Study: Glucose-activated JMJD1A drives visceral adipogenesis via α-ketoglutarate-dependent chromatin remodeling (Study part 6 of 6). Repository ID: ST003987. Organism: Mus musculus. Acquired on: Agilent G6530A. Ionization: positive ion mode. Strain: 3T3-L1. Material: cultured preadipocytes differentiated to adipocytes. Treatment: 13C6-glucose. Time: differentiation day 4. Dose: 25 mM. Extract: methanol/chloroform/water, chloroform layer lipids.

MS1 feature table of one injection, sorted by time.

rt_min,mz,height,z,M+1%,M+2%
17.53,241.211,3.0e2,-,-,-
17.53,125.101,3.0e2,-,-,-
17.53,239.152,2.9e2,-,-,-
17.54,237.183,3.7e2,-,-,-
17.54,320.200,3.1e2,-,-,-
17.55,297.243,4.4e2,-,-,-
17.55,329.159,4.1e2,-,-,-
17.55,281.215,3.8e2,-,-,-
17.55,127.081,3.5e2,-,-,-
17.55,128.109,3.4e2,-,-,-
17.57,101.066,3.8e2,-,-,-
17.57,283.263,3.4e2,-,-,-
17.57,876.792,3.2e2,1,62,-
17.58,111.090,4.7e2,-,-,-
17.58,183.093,3.8e2,-,-,-
17.58,127.115,2.8e2,-,-,-
17.59,168.036,3.2e2,-,-,-
17.61,331.214,3.4e2,-,-,-
17.61,130.087,3.0e2,-,-,-
17.61,123.053,2.8e2,-,-,-
17.61,168.119,2.8e2,-,-,-
17.62,930.845,7.7e2,1,84,-
17.62,207.158,5.1e2,-,-,-
17.62,425.267,3.4e2,-,-,-
17.62,114.134,3.2e2,-,-,-
17.62,125.071,2.9e2,-,-,-
17.63,666.616,6.4e2,1,49,-
17.63,437.343,3.2e2,-,-,-
17.64,269.217,3.9e2,-,-,-
17.64,205.144,3.5e2,-,-,-
17.64,203.126,3.1e2,-,-,-
17.64,144.104,2.9e2,-,-,-
17.64,111.048,2.8e2,-,-,-
17.66,241.174,5.4e2,-,-,-
17.66,111.088,5.3e2,-,-,-
17.68,122.093,4.6e2,-,-,-
17.68,866.816,4.5e2,1,73,-
17.68,666.610,4.1e2,-,-,-
17.69,168.124,3.3e2,-,-,-
17.69,130.093,2.9e2,-,-,-
